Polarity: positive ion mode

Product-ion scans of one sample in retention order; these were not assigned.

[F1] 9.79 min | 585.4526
# tall (20-100%)
585.4501
# short (0-5%)
80.9470 118.9669 125.0913 133.9760 147.0543 175.0737 191.0294 204.9723 248.8646 251.8613 252.9694 259.8929 261.1439 336.9883 372.8943 377.1638 383.2014 393.9510 416.7850 421.0094 426.7968 442.0728 454.1650 529.3867 539.2487 540.9083 583.0603

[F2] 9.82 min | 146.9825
# tall (20-100%)
123.9632 146.9814
# medium (5-20%)
118.9651 131.9607 133.9632 136.1451

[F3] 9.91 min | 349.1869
# tall (20-100%)
349.1825
# medium (5-20%)
263.8986 347.1754
# short (0-5%)
113.0535 121.0753 133.9862 227.0260 286.7220 310.1444 333.2064 343.9907

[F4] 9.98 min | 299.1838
# tall (20-100%)
299.1853
# medium (5-20%)
90.9826 109.1019 113.0657 135.0012 209.0098 247.1786 253.1764 255.1185
# short (0-5%)
242.9769

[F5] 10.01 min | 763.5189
# tall (20-100%)
101.0705
# medium (5-20%)
102.0746 190.9017 213.0197 221.0408 257.9299 327.1877 335.1766 341.2065 342.9547 346.9808 351.0184 418.9549 461.1725 531.1170 540.2762 540.7590 554.9222 575.0893 594.9512 596.2873 596.8736 599.5734 667.3096 696.0403 724.8276 761.2706 763.5289

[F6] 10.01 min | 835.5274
# tall (20-100%)
173.0804
# medium (5-20%)
151.0295 152.0773 161.0004 164.9056 174.0818 175.0878 217.0897 231.1908 235.9758 309.0345 312.9275 317.0437 335.0881 359.2616 387.7468 447.0204 496.7152 522.9578 538.9348 628.0129 640.0615 685.4297 686.4421 708.4689 758.0294 773.6692

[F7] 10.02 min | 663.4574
# tall (20-100%)
383.1429 439.2066 495.2683 551.3356 607.3895 663.4554
# medium (5-20%)
251.0464 327.0767 440.1977 495.2162 496.2690 552.3296 608.3936
# short (0-5%)
251.2010 252.3174 298.1066 328.0786 336.8210 358.0007 363.1635 367.9305 383.1794 438.8746 441.2196 494.1732 535.2932 553.3711 562.9681

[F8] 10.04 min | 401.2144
# tall (20-100%)
352.6782 399.3080
# medium (5-20%)
118.9697 133.9722 147.1162 185.9404 201.9740 219.0775 222.0212 230.9313 248.0747 278.0895 280.0768 321.0631 330.0382 331.9463 335.1814 344.6637 353.1851 353.6797 354.1725 354.6743 364.0231 373.1876 377.9909 382.2082 386.0844 391.2075

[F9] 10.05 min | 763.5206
# tall (20-100%)
101.0701
# medium (5-20%)
102.0745 196.1038 205.0821 240.9613 285.1266 295.0943 300.8367 303.2122 305.1402 356.2937 365.1966 410.1890 431.0200 469.0329 477.5591 545.8409 576.1957 590.3874 592.2285 592.9667 593.9952 670.9328 691.4691 719.0316 720.0068 741.0120 761.0206

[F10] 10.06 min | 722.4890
# tall (20-100%)
685.4352
# medium (5-20%)
383.1390 551.3303 663.4540 664.4568 686.4359
# short (0-5%)
254.9836 269.0023 327.0739 331.9881 364.1849 393.9783 439.1971 439.2596 487.2758 495.2758 496.2522 552.3329 607.3871 608.3394 608.4012 665.4666 666.4606 686.5062 686.9988 691.8611

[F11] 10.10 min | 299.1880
# tall (20-100%)
89.0600 121.0520 129.9888 132.0033 195.1263 253.1679 282.0724 283.1764

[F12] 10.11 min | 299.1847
# tall (20-100%)
299.1832
# medium (5-20%)
90.9764 115.9638 167.0558 171.0820 213.1073 218.9510 253.1839 283.1728 297.1865
# short (0-5%)
129.9790 177.1038 184.0051 201.0974 213.1376 225.1119 230.0142

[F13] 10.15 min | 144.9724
# tall (20-100%)
121.9661
# medium (5-20%)
122.9679 123.9644 131.9626
# short (0-5%)
134.9740 135.8612

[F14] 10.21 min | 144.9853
# tall (20-100%)
121.9658
# medium (5-20%)
131.9613
# short (0-5%)
116.9721 122.0097 122.9360 122.9741 123.9705 126.9612 132.9626

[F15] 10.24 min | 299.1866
# tall (20-100%)
299.1825
# medium (5-20%)
82.9425 132.9887 139.0746 161.9147 165.0140 173.1080 176.9757 182.1163 205.1199 240.1547 297.2400
# short (0-5%)
120.9880

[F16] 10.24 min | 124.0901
# tall (20-100%)
124.0866
# short (0-5%)
83.0588

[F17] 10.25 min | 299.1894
# tall (20-100%)
81.0303 95.0847 99.1155 129.9688 129.9935 192.9728 199.1302 201.1123 241.0793 253.1737 267.9212 269.9166 281.1334 297.1713

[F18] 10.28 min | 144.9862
# tall (20-100%)
121.9658
# medium (5-20%)
131.9624
# short (0-5%)
116.9729 117.9660 123.9618 136.0019

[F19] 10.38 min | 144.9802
# tall (20-100%)
121.9655 144.9818
# medium (5-20%)
123.9655 131.9599
# short (0-5%)
102.0918

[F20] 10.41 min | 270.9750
# tall (20-100%)
135.0031
# medium (5-20%)
90.9770 133.9856 153.0085 203.0365 204.9879 224.9753 269.1409 269.1989 269.2703
# short (0-5%)
129.9891 147.0048 147.0507 147.0796 161.0223 162.8270 185.8786 187.9882 201.1106 201.9770 204.0654 205.0956 222.0868 230.1407 231.0368 245.9931 267.0490 270.9766

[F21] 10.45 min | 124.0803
# tall (20-100%)
83.0603 107.0568
# medium (5-20%)
105.0688 115.9564

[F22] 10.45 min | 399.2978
# tall (20-100%)
80.9479 115.9653 123.0384 132.9873 135.9693 138.9811 159.9744 161.0210 205.0908 223.0941 226.9503 230.8978 240.0254 295.1471 319.1943 330.9967 332.9713 334.9546 335.9469 337.9829 357.0974 375.9395 378.0009 397.2970 397.3365

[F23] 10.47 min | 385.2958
# tall (20-100%)
383.2790 385.2919
# medium (5-20%)
137.0556 147.0044 195.0941 215.0788 216.9239 230.8866 312.1428 353.1867 383.2009
# short (0-5%)
217.1091 318.9899 354.8527 383.0970
